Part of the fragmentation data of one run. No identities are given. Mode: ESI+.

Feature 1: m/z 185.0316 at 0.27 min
86.095 32
104.111 12
124.937 9
124.999 52
125.030 10
142.949 8
143.033 9
160.051 8
167.021 27
167.086 7
168.004 5
178.225 14
185.032 100

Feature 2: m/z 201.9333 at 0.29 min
88.092 9
102.055 10
112.110 8
116.070 6
124.021 8
124.038 5
127.025 5
140.910 7
142.041 5
142.994 8
146.976 6
147.113 5
164.927 5
172.110 5
179.037 7
184.047 4
200.073 11
201.933 100

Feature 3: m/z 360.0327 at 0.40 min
116.072 6
119.044 7
129.099 6
132.101 17
135.022 5
136.928 6
137.080 8
152.054 26
163.071 5
165.056 11
179.983 6
182.078 27
183.083 5
184.074 18
186.013 4
188.023 6
190.966 5
197.004 8
197.953 6
198.981 5
200.009 8
206.028 5
210.023 5
226.980 6
227.055 11
229.915 6
237.962 8
238.975 4
276.087 6
289.039 7
329.953 4
340.826 8
343.997 9
348.022 4
357.855 5
360.030 100

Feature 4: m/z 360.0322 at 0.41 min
95.014 5
123.051 4
132.104 4
147.982 3
148.059 4
165.049 8
171.028 4
182.081 18
183.114 4
184.074 15
188.027 4
188.923 3
197.005 5
198.040 4
203.225 4
212.979 3
216.090 5
227.095 4
233.952 3
238.002 5
238.993 3
244.948 3
252.759 2
254.030 4
254.242 4
265.946 5
275.200 4
288.006 5
288.967 4
299.058 5
300.172 3
301.182 3
345.099 4
360.031 100

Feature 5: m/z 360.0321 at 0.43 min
105.112 9
123.055 8
128.985 7
132.103 10
137.073 11
145.047 8
151.999 9
152.054 35
158.937 6
163.073 8
165.058 20
170.008 8
171.019 6
182.081 6
184.073 13
185.042 7
186.014 11
186.990 7
189.090 6
190.036 6
193.009 7
197.988 6
205.933 6
210.950 7
240.040 5
243.008 5
244.991 5
255.265 8
258.974 6
288.940 7
295.933 9
304.044 5
310.087 7
319.026 7
348.065 10
360.031 100

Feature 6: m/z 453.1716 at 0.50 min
86.098 11
129.016 5
130.049 25
132.075 15
132.100 75
133.102 8
136.039 5
136.058 8
137.044 20
138.019 5
148.061 8
174.042 8
176.033 9
194.047 19
198.037 7
203.819 5
212.056 32
214.813 5
216.027 5
222.042 17
226.032 5
240.049 23
244.048 5
258.057 8
272.962 5
276.059 10
284.038 5
285.939 5
286.055 9
304.062 15
305.986 5
322.077 100
323.086 13
327.084 7
341.054 6
346.000 6

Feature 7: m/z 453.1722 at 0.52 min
86.096 38
130.045 13
132.056 6
132.101 100
137.047 12
164.060 6
166.049 9
174.039 11
175.049 6
176.029 10
184.072 16
194.044 18
212.020 8
212.055 41
218.997 6
222.040 13
240.053 11
258.060 29
259.064 18
265.973 7
269.020 6
274.024 6
276.074 28
286.059 14
304.065 24
305.094 11
314.013 7
322.038 9
322.077 98
323.081 14
341.237 7
346.906 6
361.000 8
374.903 6
393.951 7
451.060 7

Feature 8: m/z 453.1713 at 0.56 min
86.097 19
130.050 13
132.101 87
137.046 15
148.059 6
174.042 9
177.036 5
180.031 6
184.050 5
185.988 6
194.044 12
212.057 14
222.043 13
240.049 17
258.062 21
268.040 9
269.083 4
276.073 23
277.069 5
286.057 29
304.067 43
305.068 5
322.075 100
323.078 15
341.055 5
360.041 4
394.008 4
453.178 6

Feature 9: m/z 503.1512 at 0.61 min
97.020 6
129.018 8
130.048 13
136.073 11
137.044 6
142.020 5
148.062 12
165.053 15
174.035 5
182.081 100
183.082 9
184.072 21
194.045 19
212.053 9
213.058 10
222.035 17
225.001 6
240.059 18
249.983 6
258.061 21
261.022 6
276.071 14
286.053 14
304.067 14
308.025 6
316.034 16
322.075 33
323.076 5
344.060 5
355.913 5
360.062 6
378.035 9
379.034 8
388.095 7
425.966 6
437.298 7

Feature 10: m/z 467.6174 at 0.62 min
76.038 17
84.046 18
102.051 27
113.035 23
130.048 62
130.085 16
131.048 16
147.076 24
148.058 20
155.084 17
156.031 19
177.031 37
179.050 18
185.039 23
185.984 31
194.043 46
199.074 38
209.989 30
212.052 32
222.031 22
231.046 82
240.050 22
253.081 15
257.071 19
258.061 57
276.070 41
286.055 24
304.059 27
307.076 28
322.074 100
349.034 36
355.073 37
356.088 30
376.000 19
378.030 18
394.000 61

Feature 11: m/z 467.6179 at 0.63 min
130.046 18
131.047 14
142.033 13
148.057 28
155.979 10
156.027 13
170.027 11
177.031 42
184.059 10
185.016 9
185.040 18
194.041 24
209.005 11
211.019 15
212.055 33
231.044 100
232.042 17
233.056 9
235.018 25
240.051 14
242.011 9
258.061 37
276.076 26
277.075 14
288.064 15
304.064 57
307.087 35
308.087 13
322.076 76
323.078 14
349.028 11
355.072 27
375.992 12
378.040 11
409.083 22
465.094 10

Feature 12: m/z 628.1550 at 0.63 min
102.056 8
130.050 35
137.044 6
148.061 100
149.060 6
153.068 5
158.046 11
176.039 5
177.029 5
179.046 7
195.074 10
209.011 9
212.059 11
231.041 21
232.046 12
240.052 8
245.076 5
258.060 15
259.070 8
276.070 19
286.054 17
304.064 31
305.098 88
306.105 9
307.088 7
308.088 23
322.077 83
323.082 19
327.080 10
355.070 34
378.029 5
394.004 5
484.117 14
613.158 45
614.160 9
615.149 6

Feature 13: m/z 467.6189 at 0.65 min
113.030 8
130.051 32
138.021 9
145.063 8
148.060 22
176.030 10
177.032 45
179.045 7
184.060 8
185.038 18
194.045 16
195.046 7
199.071 22
212.053 38
213.056 9
222.035 11
231.041 74
233.042 7
235.018 9
240.051 11
246.002 10
258.060 35
268.039 8
276.067 25
286.054 22
304.065 72
307.084 28
322.076 100
323.083 11
324.087 13
355.076 34
376.007 7
378.037 14
393.721 8
394.005 29
409.095 12

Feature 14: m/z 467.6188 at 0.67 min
84.045 20
130.048 63
131.048 12
148.061 20
166.050 9
177.034 56
179.047 21
185.039 35
194.047 26
202.042 13
211.012 14
212.055 64
231.041 72
232.044 11
235.018 14
240.021 10
240.044 13
241.051 11
258.057 39
259.065 10
265.026 13
276.074 30
286.054 56
304.070 58
306.082 9
307.081 43
308.086 19
322.075 100
323.078 30
324.083 16
355.078 29
356.085 12
375.994 14
394.007 12
409.109 10
421.097 10

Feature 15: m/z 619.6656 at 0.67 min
97.026 20
102.056 28
130.049 39
136.060 41
148.060 23
159.031 26
179.044 22
211.020 34
213.060 22
231.043 32
236.021 26
237.021 32
243.948 22
266.945 22
269.939 30
286.058 33
288.105 30
305.057 23
305.097 89
307.081 42
309.959 20
322.082 69
327.077 28
331.949 43
409.084 25
413.977 32
460.993 24
470.051 22
478.006 22
484.120 41
539.131 20
540.013 22
613.151 100
614.159 46
615.153 31
617.151 38

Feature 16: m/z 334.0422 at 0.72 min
76.040 23
84.044 31
97.028 9
110.069 9
113.016 9
118.071 11
127.085 11
130.046 15
135.047 9
142.015 10
142.058 15
149.060 20
173.998 9
181.020 12
196.986 24
197.963 9
199.053 10
218.991 9
234.956 9
250.977 12
253.968 13
256.005 12
257.068 9
258.990 11
267.887 10
272.124 9
288.005 15
290.136 9
290.977 9
291.061 12
295.005 9
303.026 34
315.163 12
318.022 14
332.035 12
334.043 100

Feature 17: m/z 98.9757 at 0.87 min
98.092 9
98.976 100

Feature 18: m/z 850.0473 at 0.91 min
411.943 5
583.969 4
675.995 14
808.002 100
809.007 16
810.011 6
850.043 34

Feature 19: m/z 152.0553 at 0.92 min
115.950 7
128.993 10
130.965 5
131.048 9
133.959 4
135.028 13
136.038 13
142.956 8
152.057 100

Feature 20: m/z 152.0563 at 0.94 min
89.063 9
105.039 8
107.074 10
132.956 22
134.049 5
135.035 21
136.014 3
152.054 100

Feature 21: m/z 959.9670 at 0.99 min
137.048 28
146.165 26
159.026 20
163.055 26
304.961 25
341.018 19
341.075 21
350.116 20
412.808 23
486.020 30
494.095 19
494.398 16
496.118 12
519.818 13
541.967 23
590.835 21
614.186 18
631.957 19
651.837 18
661.189 24
672.942 15
689.132 25
740.427 20
750.753 41
755.486 23
786.093 24
811.222 21
824.573 24
825.935 16
825.971 17
834.993 15
862.239 28
865.114 19
866.188 16
922.029 30
957.998 100

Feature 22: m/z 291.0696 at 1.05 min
97.025 8
112.020 9
120.079 7
143.001 7
143.083 6
159.027 53
170.914 10
172.973 11
173.043 14
173.958 4
185.092 8
203.024 8
209.984 9
211.011 5
215.996 8
222.023 9
234.074 9
237.111 8
245.034 11
250.007 5
267.879 6
268.893 10
269.038 11
291.073 100

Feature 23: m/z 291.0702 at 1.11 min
97.026 9
98.975 7
141.067 9
159.028 100
161.040 13
164.069 12
166.085 9
176.952 8
206.929 12
254.034 9
265.042 9
282.059 10
291.071 90

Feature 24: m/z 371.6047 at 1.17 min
76.007 11
116.015 11
130.049 66
131.047 18
136.058 14
155.090 12
162.024 16
168.072 11
177.033 11
179.045 13
185.040 14
189.030 12
196.059 20
198.021 11
200.088 13
211.017 14
231.041 14
232.046 15
234.047 11
235.019 11
241.081 12
243.035 15
267.027 13
289.028 13
298.892 12
307.080 100
308.083 33
326.956 11
334.085 22
335.095 17
335.951 11
338.101 15
341.085 12
352.200 11
363.066 13
363.092 24

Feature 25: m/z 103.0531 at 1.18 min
77.036 8
84.962 5
95.047 5
103.053 100

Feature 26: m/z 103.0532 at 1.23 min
84.042 5
84.957 15
85.088 8
103.053 100

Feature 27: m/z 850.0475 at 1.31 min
175.986 6
245.940 6
524.393 5
563.921 4
563.967 13
675.878 4
675.980 10
692.491 5
753.020 4
808.001 100
809.001 16
850.043 36

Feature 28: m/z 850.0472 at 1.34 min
165.944 5
175.996 5
238.959 4
245.940 10
248.913 6
464.082 6
524.780 4
631.166 4
675.979 12
695.990 5
807.995 100
809.016 10
850.052 28

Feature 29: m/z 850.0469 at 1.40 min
563.946 4
675.979 8
677.686 4
808.002 100
809.010 14
850.054 34

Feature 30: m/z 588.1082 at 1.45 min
84.080 8
131.049 6
136.019 8
136.061 100
153.037 11
180.060 6
188.054 6
189.015 12
211.052 14
215.074 7
233.089 8
348.066 10
349.086 12
354.835 7
386.926 17
428.033 39
429.047 11
439.134 8
454.827 6
463.832 7
465.986 6
476.759 10
482.883 7
492.855 15
498.563 10
503.905 7
506.041 8
524.060 25
525.893 8
538.014 11
542.062 11
543.034 7
543.081 6
545.155 7
545.947 22
588.101 51

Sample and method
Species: Mus musculus
Acquired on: Bruker impact HD (Q-TOF)
Time: embryonic day 15.5
Study: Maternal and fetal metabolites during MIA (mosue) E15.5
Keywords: pregnancy, microbiome, fetomaternal, E15.5
MassIVE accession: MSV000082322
